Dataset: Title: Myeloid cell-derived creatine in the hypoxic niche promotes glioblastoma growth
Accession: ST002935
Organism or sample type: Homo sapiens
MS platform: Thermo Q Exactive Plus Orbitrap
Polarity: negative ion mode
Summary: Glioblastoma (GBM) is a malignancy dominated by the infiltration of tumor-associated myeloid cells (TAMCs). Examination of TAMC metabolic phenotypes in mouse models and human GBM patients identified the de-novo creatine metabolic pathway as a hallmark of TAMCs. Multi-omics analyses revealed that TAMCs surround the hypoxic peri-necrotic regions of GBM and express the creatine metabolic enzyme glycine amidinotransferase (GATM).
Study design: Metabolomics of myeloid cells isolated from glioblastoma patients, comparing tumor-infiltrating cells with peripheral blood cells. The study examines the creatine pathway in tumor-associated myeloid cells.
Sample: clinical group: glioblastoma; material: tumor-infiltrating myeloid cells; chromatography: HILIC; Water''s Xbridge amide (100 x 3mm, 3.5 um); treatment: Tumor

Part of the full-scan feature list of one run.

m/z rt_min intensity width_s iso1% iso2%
133.9918 12.62 8.8e4 28 - -
178.9602 12.62 7.7e4 62 - -
238.9814 12.66 2.7e5 94 - -
362.9295 12.66 7.4e4 12 - -
227.0051 12.66 3.4e4 36 - -
118.0300 12.66 2.7e4 22 - -
362.0512 12.69 1.6e5 10 - -
140.9863 12.69 2.6e4 28 - -
352.8908 12.72 4.5e4 40 - -
151.0515 12.72 3.9e4 38 - -
118.9890 12.72 3.9e4 44 - -
472.8211 12.76 5.9e4 60 - -
171.0776 12.76 3.9e4 18 - -
159.0857 12.76 3.7e4 94 - -
119.0251 12.76 3.1e4 20 - -
171.9713 12.76 2.7e4 10 - -
239.9823 12.79 5.2e4 32 - -
456.8466 12.79 3.8e4 16 - -
140.9721 12.79 3.6e4 64 - -
72.9933 12.79 2.2e4 18 - -
356.1038 12.79 2.1e4 24 - -
282.9628 12.82 1.3e5 20 - -
91.0312 12.82 6.9e4 44 - -
203.0294 12.82 4.0e4 26 - -
134.0177 12.82 3.0e4 30 - -
380.9400 12.82 2.7e4 10 - -
426.0228 12.86 2.1e5 16 - -
118.8992 12.86 4.3e4 12 - -
205.0356 12.86 4.2e4 26 - -
96.8697 12.86 3.8e4 12 - -
248.9734 12.86 3.4e4 36 - -
564.7915 12.86 2.9e4 28 - -
252.9052 12.89 2.5e4 26 - -
144.0302 12.89 2.4e4 20 - -
147.0300 12.92 1.4e5 14 - -
396.8969 12.92 4.3e4 50 - -
145.0619 12.92 3.5e4 14 - -
95.0251 12.92 3.1e4 32 - -
586.7725 12.92 2.4e4 16 - -
94.0387 12.92 2.1e4 14 - -
197.0934 12.96 3.2e4 32 - -
166.9840 12.99 2.3e4 14 - -
186.9651 13.02 8.0e4 50 - -
154.0624 13.02 3.2e4 28 - -
140.0354 13.02 2.7e4 16 - -
247.0572 13.06 9.2e4 8 - -
118.8975 13.06 7.5e4 36 - -
466.8129 13.06 4.0e4 24 - -
488.7947 13.06 3.7e4 42 - -
99.0086 13.06 2.1e4 18 - -
135.9711 13.09 4.6e4 68 - -
157.1235 13.09 3.3e4 12 - -
119.0216 13.09 2.6e4 8 - -
133.0508 13.09 2.0e4 16 - -
96.9751 13.12 4.8e4 22 - -
203.0296 13.12 4.8e4 66 - -
171.1393 13.12 2.4e4 28 - -
196.9764 13.16 2.2e5 12 - -
91.0312 13.16 6.5e4 24 - -
170.9023 13.16 5.8e4 16 - -
145.0699 13.16 2.3e4 28 - -
92.9280 13.19 7.7e4 46 - -
287.9952 13.19 4.7e4 50 - -
110.0361 13.19 4.3e4 46 - -
196.9841 13.19 2.4e4 16 - -
193.0270 13.22 6.1e4 38 - -
221.0603 13.22 4.7e4 18 - -
195.9505 13.22 4.4e4 14 - -
191.0286 13.22 3.6e4 8 - -
260.9634 13.22 3.0e4 32 - -
145.0873 13.22 2.5e4 18 - -
172.8994 13.22 2.4e4 28 - -
259.0225 13.26 1.3e5 16 - -
141.0121 13.26 4.9e4 12 - -
290.9680 13.26 3.5e4 10 - -
166.9839 13.26 3.4e4 30 - -
192.9581 13.26 2.7e4 16 - -
222.0985 13.26 2.1e4 16 - -
90.0457 13.26 1.5e4 30 - -
129.0194 13.29 9.8e4 70 - -
252.9245 13.29 9.6e4 30 - -
173.0093 13.29 6.3e4 44 - -
85.0299 13.29 5.2e4 138 - -
434.8522 13.29 3.4e4 38 - -
87.0202 13.29 2.7e4 14 - -
103.0036 13.32 9.6e4 64 - -
248.0236 13.32 7.7e4 56 - -
330.9020 13.32 4.1e4 16 - -
604.1283 13.32 3.5e4 10 - -
178.9776 13.36 2.4e4 22 - -
130.0590 13.36 2.4e4 18 - -
185.0094 13.36 2.0e4 14 - -
136.9643 13.36 1.9e4 20 - -
191.0287 13.39 5.8e4 34 - -
119.0813 13.39 3.6e4 54 - -
234.9138 13.39 3.4e4 28 - -
274.1409 13.39 3.3e4 12 - -
136.0405 13.39 3.1e4 42 - -
118.0299 13.39 2.8e4 24 - -
119.0307 13.42 2.0e5 74 - -
119.0258 13.42 3.9e4 44 - -
127.0402 13.42 2.4e4 42 - -
149.5868 13.42 2.3e4 28 - -
71.0139 13.46 7.5e4 70 - -
270.9350 13.46 2.7e4 10 - -
179.9761 13.46 2.3e4 8 - -
111.0088 13.49 1.7e5 74 - -
96.9356 13.49 2.7e4 34 - -
161.0092 13.49 2.6e4 18 - -
123.0564 13.49 2.4e4 20 - -
94.0299 13.49 1.8e4 14 - -
174.9886 13.52 1.0e5 8 - -
96.9730 13.56 9.7e4 10 - -
157.0507 13.56 5.2e4 150 - -
132.0303 13.56 4.6e4 48 - -
194.9606 13.56 4.3e4 10 - -
165.0158 13.56 2.7e4 16 - -
145.0871 13.56 2.6e4 12 - -
260.9635 13.56 2.4e4 14 - -
282.0238 13.56 2.3e4 26 - -
187.0099 13.56 2.1e4 18 - -
102.0277 13.56 2.0e4 18 - -
99.0199 13.56 1.7e4 12 - -
68.0142 13.59 6.0e4 92 - -
91.0312 13.59 5.7e4 28 - -
118.9890 13.59 3.9e4 122 - -
82.0302 13.59 3.1e4 46 - -
335.9663 13.59 2.7e4 28 - -
96.0091 13.59 2.1e4 12 - -
418.0399 13.63 9.2e4 10 - -
240.0514 13.63 7.1e4 8 - -
165.0231 13.63 3.2e4 18 - -
100.9855 13.63 2.9e4 16 - -
204.0267 13.63 2.7e4 18 - -
120.0567 13.63 2.2e4 10 - -
237.9888 13.66 2.5e5 36 - -
60.0198 13.66 5.1e4 16 - -
205.0356 13.66 3.8e4 52 - -
217.9893 13.66 3.5e4 26 - -
113.0357 13.66 3.4e4 150 - -
336.9594 13.66 2.7e4 16 - -
159.1028 13.66 2.6e4 52 - -
145.0700 13.66 2.3e4 14 - -
100.0402 13.66 1.8e4 24 - -
193.0239 13.69 1.1e5 44 - -
119.0424 13.69 4.9e4 64 - -
141.0104 13.69 4.2e4 14 - -
373.9219 13.69 3.5e4 30 - -
118.0228 13.69 2.7e4 14 - -
151.0515 13.69 2.5e4 14 - -
112.0404 13.72 1.5e5 285 - -
222.0150 13.72 6.7e4 30 - -
145.0143 13.72 6.2e4 110 - -
357.9484 13.72 4.4e4 44 - -
195.0333 13.72 3.2e4 64 - -
290.9678 13.72 2.5e4 30 - -
307.0803 13.76 5.0e4 28 - -
136.8918 13.76 3.6e4 66 - -
96.9442 13.76 3.6e4 38 - -
259.9708 13.76 3.6e4 40 - -
143.0543 13.76 2.8e4 26 - -
119.1719 13.79 8.9e4 28 - -
256.2366 13.79 5.2e4 102 - -
134.0178 13.79 4.7e4 56 - -
417.0258 13.79 3.5e4 32 - -
140.0147 13.79 3.4e4 22 - -
192.9583 13.79 3.1e4 24 - -
270.9350 13.79 2.7e4 10 - -
325.1848 13.79 2.0e4 18 - -
191.0288 13.86 4.3e4 24 - -
130.0420 13.86 3.7e4 58 - -
269.2124 13.86 3.6e4 74 - -
275.9448 13.86 3.4e4 40 - -
136.0404 13.86 2.9e4 18 - -
395.9043 13.86 2.8e4 10 - -
128.0718 13.86 2.8e4 28 - -
311.1689 13.86 2.6e4 20 - -
99.0086 13.86 2.6e4 18 - -
297.2439 13.89 3.9e4 144 - -
396.8969 13.89 3.3e4 14 - -
119.0315 13.93 2.3e5 48 - -
284.2679 13.93 8.2e4 14 - -
275.0176 13.93 5.6e4 26 - -
125.0245 13.93 2.7e4 54 - -
89.0020 13.93 2.0e4 20 - -
120.0567 13.93 1.7e4 12 - -
122.0427 13.93 1.5e4 12 - -
91.0313 13.96 8.0e4 18 - -
60.0199 13.96 5.9e4 20 - -
434.8521 13.96 3.0e4 22 - -
220.9710 13.96 2.3e4 16 - -
191.0911 13.96 2.2e4 42 - -
94.9251 13.99 4.7e4 40 - -
119.0204 13.99 3.9e4 66 - -
127.0401 13.99 3.0e4 62 - -
86.0251 13.99 2.5e4 20 - -
402.0118 14.03 3.7e4 32 - -
356.1039 14.03 3.0e4 22 - -
260.9635 14.03 2.9e4 28 - -
145.0870 14.03 2.9e4 26 - -
308.0730 14.03 2.6e4 34 - -
140.0353 14.03 2.2e4 26 - -
404.0544 14.03 1.9e4 12 - -
174.0409 14.06 5.7e4 64 - -
112.9993 14.06 2.7e4 22 - -
140.9723 14.06 2.4e4 66 - -
168.0779 14.06 1.9e4 20 - -
72.9933 14.09 3.3e4 52 - -
290.8612 14.09 3.0e4 34 - -
165.0670 14.09 2.8e4 195 - -
99.0199 14.09 2.0e4 20 - -
141.0227 14.13 4.5e4 50 - -
118.0228 14.13 2.8e4 48 - -
96.9598 14.16 2.8e4 24 - -
742.0726 14.19 5.9e4 8 - -
374.9156 14.19 3.4e4 86 - -
99.0086 14.19 3.1e4 14 - -
171.1392 14.19 3.0e4 40 - -
120.0125 14.19 3.0e4 207 - -
120.0203 14.19 2.0e4 12 - -
60.0295 14.19 1.9e4 18 - -
96.0091 14.19 1.8e4 16 - -
77.0157 14.19 1.7e4 16 - -
159.1028 14.23 2.7e4 34 - -
157.1235 14.23 2.5e4 20 - -
115.0594 14.26 1.1e5 90 - -
94.0387 14.26 2.4e4 30 - -
143.0544 14.26 2.4e4 28 - -
154.9477 14.26 2.3e4 16 - -
269.2490 14.26 2.2e4 42 - -
151.0514 14.26 2.1e4 62 - -
119.0695 14.29 9.2e4 24 - -
505.9887 14.29 8.4e4 16 - -
91.0312 14.29 6.8e4 18 - -
263.4755 14.29 5.5e4 18 - -
100.9855 14.29 3.4e4 54 - -
96.9951 14.29 3.2e4 24 - -
268.9015 14.29 3.0e4 84 - -
89.0472 14.29 2.6e4 120 - -
125.0434 14.29 2.4e4 48 - -
102.0277 14.29 1.7e4 22 - -
442.0177 14.33 1.2e5 28 - -
293.4860 14.33 7.8e4 16 - -
171.0776 14.33 3.8e4 62 - -
155.0084 14.33 2.9e4 22 - -
115.0516 14.33 2.3e4 8 - -
308.0730 14.33 2.0e4 14 - -
98.9737 14.36 7.1e4 68 - -
396.9094 14.36 3.2e4 30 - -
273.0104 14.36 2.9e4 70 - -
119.0306 14.39 2.1e5 72 - -
587.9809 14.39 2.3e4 14 - -
165.0753 14.39 1.5e4 8 - -
130.0419 14.43 3.6e4 20 - -
204.0265 14.43 2.9e4 84 - -
136.9646 14.43 2.9e4 60 - -
75.0283 14.43 2.0e4 14 - -
611.1480 14.46 2.5e5 10 - -
223.0825 14.46 3.1e4 76 - -
308.0831 14.46 2.6e4 16 - -
314.9807 14.46 2.6e4 56 - -
89.0021 14.46 2.4e4 168 - -
60.0045 14.46 2.1e4 30 - -
134.8948 14.49 7.5e4 60 - -
211.9313 14.49 3.0e4 50 - -
94.0298 14.53 2.4e4 40 - -
91.0313 14.56 6.9e4 18 - -
138.0562 14.56 2.9e4 54 - -
222.9680 14.56 2.0e4 16 - -
148.0439 14.59 9.0e4 106 - -
143.9916 14.59 2.4e4 16 - -
99.0084 14.59 2.1e4 44 - -
119.0703 14.63 8.9e4 26 - -
96.9952 14.63 3.1e4 26 - -
417.0258 14.63 3.1e4 26 - -
130.0418 14.63 2.4e4 14 - -
141.0620 14.63 2.2e4 22 - -
96.8685 14.63 1.7e4 16 - -
119.1719 14.66 8.2e4 18 - -
118.8990 14.66 4.5e4 50 - -
97.0702 14.66 2.8e4 30 - -
108.9019 14.66 2.4e4 56 - -
203.0298 14.69 4.3e4 88 - -
119.0205 14.69 2.8e4 62 - -
196.9842 14.69 1.6e4 26 - -
141.0109 14.73 4.4e4 12 - -
198.9757 14.73 3.4e4 56 - -
102.0277 14.73 2.4e4 60 - -
172.8994 14.73 2.2e4 34 - -
94.0387 14.73 2.1e4 32 - -
89.1132 14.73 1.8e4 16 - -
91.0313 14.76 7.3e4 14 - -
97.9732 14.76 3.5e4 72 - -
217.0114 14.76 1.7e4 12 - -
313.9315 14.79 2.6e4 68 - -
215.0149 14.83 3.1e4 106 - -
136.0405 14.83 2.9e4 70 - -
192.9585 14.83 2.5e4 44 - -
157.0619 14.83 1.7e4 28 - -
131.0826 14.86 5.7e4 22 - -
119.0252 14.86 3.7e4 16 - -
187.0100 14.86 2.7e4 30 - -
207.0509 14.86 1.5e4 14 - -
482.9619 14.90 4.5e4 16 - -
96.9759 14.93 4.8e4 26 - -
110.0360 14.93 3.3e4 66 - -
257.1145 14.93 2.7e4 193 - -
236.9532 14.93 2.7e4 20 - -
123.0564 14.93 2.4e4 48 - -
140.9718 14.93 1.6e4 14 - -
119.0309 14.96 1.8e5 32 - -
155.0084 14.96 3.5e4 28 - -
126.0561 14.96 3.4e4 30 - -
91.0313 15.00 6.8e4 22 - -
119.0420 15.00 5.9e4 16 - -
176.9494 15.00 4.2e4 108 - -
87.0454 15.00 2.9e4 54 - -
220.9961 15.00 2.5e4 34 - -
194.9058 15.03 4.5e4 38 - -
87.0202 15.03 2.7e4 26 - -
358.9413 15.03 2.7e4 36 - -
98.9718 15.06 7.8e4 110 - -
60.0200 15.06 6.5e4 40 - -
130.0418 15.06 3.9e4 30 - -
287.9117 15.06 2.7e4 54 - -
178.9772 15.06 2.1e4 102 - -
140.0354 15.06 2.1e4 22 - -
120.0204 15.10 3.0e4 12 - -
197.0933 15.10 2.7e4 46 - -
149.0609 15.10 2.5e4 62 - -
99.0199 15.10 2.4e4 48 - -
89.0378 15.10 1.6e4 20 - -
144.0456 15.13 3.1e4 201 - -
159.0301 15.13 2.0e4 40 - -
170.0463 15.13 1.5e4 22 - -
119.0817 15.20 3.0e4 8 - -
118.9897 15.20 3.0e4 34 - -
185.1185 15.20 2.2e4 16 - -
196.9447 15.20 1.7e4 36 - -
242.0800 15.23 2.4e5 66 - -
119.0307 15.23 2.1e5 58 - -
171.1392 15.23 2.7e4 32 - -
143.9915 15.23 2.1e4 18 - -
146.1017 15.23 2.0e4 14 - -
109.0043 15.23 1.9e4 12 - -
196.9844 15.23 1.8e4 12 - -
123.0564 15.23 1.6e4 16 - -
118.8990 15.26 3.9e4 68 - -
184.9858 15.26 2.7e4 42 - -
311.1690 15.30 2.9e4 102 - -
120.0567 15.30 2.6e4 26 - -
217.0111 15.30 2.4e4 18 - -
96.9760 15.33 5.8e4 44 - -
119.0506 15.33 3.5e4 16 - -
110.8990 15.33 3.0e4 28 - -
260.9634 15.33 2.6e4 16 - -
156.9254 15.33 2.2e4 76 - -
113.0488 15.33 1.6e4 16 - -
198.9904 15.36 2.3e4 20 - -
96.0091 15.36 2.0e4 22 - -
151.0514 15.40 2.8e4 22 - -
168.0432 15.43 6.6e4 54 - -
119.0495 15.43 4.4e4 54 - -
127.0402 15.43 3.0e4 46 - -
122.0427 15.43 2.1e4 16 - -
155.0087 15.46 3.6e4 54 - -
356.1041 15.46 2.6e4 22 - -
91.0313 15.50 7.5e4 24 - -
88.0395 15.50 5.1e4 191 - -
203.0298 15.50 3.7e4 48 - -
212.9280 15.50 3.3e4 56 - -
119.9469 15.50 2.3e4 24 - -
358.9414 15.50 1.9e4 10 - -
174.0408 15.53 6.9e4 18 - -
61.0209 15.53 4.2e4 18 - -
220.9960 15.53 3.5e4 18 - -
233.9785 15.53 2.7e4 12 - -
192.9587 15.53 1.9e4 12 - -
94.0387 15.56 2.3e4 16 - -
99.0086 15.56 2.0e4 42 - -
69.0095 15.60 8.6e4 28 - -
99.0199 15.60 1.8e4 20 - -
301.4838 15.63 4.8e4 28 - -
374.9157 15.63 2.4e4 54 - -
241.0306 15.63 2.0e4 24 - -
227.2018 15.63 1.9e4 18 - -
115.0512 15.63 1.9e4 16 - -
146.0250 15.63 1.8e4 26 - -
162.0773 15.63 1.5e4 14 - -
130.0510 15.66 1.7e5 306 - -
211.9313 15.66 4.1e4 24 - -
254.9746 15.66 3.2e4 134 - -
222.9681 15.66 3.0e4 46 - -
381.0067 15.66 2.7e4 22 - -
252.9055 15.66 2.7e4 40 - -
136.0404 15.66 2.5e4 26 - -
158.9951 15.66 2.1e4 16 - -
336.9592 15.70 3.2e4 22 - -
268.9015 15.70 2.9e4 32 - -
140.0354 15.70 2.8e4 70 - -
